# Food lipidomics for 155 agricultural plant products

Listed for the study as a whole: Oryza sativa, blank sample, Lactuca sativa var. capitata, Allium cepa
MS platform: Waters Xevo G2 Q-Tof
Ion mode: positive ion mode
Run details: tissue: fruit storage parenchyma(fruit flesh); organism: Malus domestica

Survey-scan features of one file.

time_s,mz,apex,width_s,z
90,320.298,2.8e2,2,-
90,128.110,2.5e2,3,-
91,197.002,4.9e2,4,-
92,183.150,2.4e2,4,-
92,182.980,2.1e2,2,-
92,171.151,4.8e2,4,-
93,155.975,2.1e2,2,-
93,199.167,4.9e2,7,-
93,149.029,3.5e2,6,-
93,309.227,2.0e2,1,-
94,129.100,3.2e2,2,-
94,129.106,2.5e2,5,-
94,170.130,6.2e2,7,-
95,521.328,2.9e2,2,-
95,237.114,3.1e2,2,-
96,229.976,2.5e2,2,-
96,520.335,5.0e2,4,-
97,170.130,6.0e2,2,-
97,213.181,2.2e2,3,-
97,182.982,6.6e2,1,-
98,207.158,2.2e2,4,-
98,197.006,2.5e2,3,-
99,171.151,6.0e2,4,-
99,301.215,3.4e2,6,-
99,155.118,2.3e2,4,-
100,190.963,6.7e2,1,-
100,206.152,2.5e2,2,-
100,129.106,3.0e2,1,-
101,287.225,2.1e2,2,-
101,167.035,4.0e2,1,-
101,139.120,2.3e2,3,-
101,227.202,3.3e2,2,-
101,128.109,2.6e2,2,-
102,302.310,4.2e2,3,-
102,199.174,3.5e2,3,-
102,272.255,2.8e2,1,-
103,149.026,5.1e2,2,-
103,197.003,4.3e2,5,-
103,199.166,2.6e2,3,-
103,538.363,3.8e2,2,-
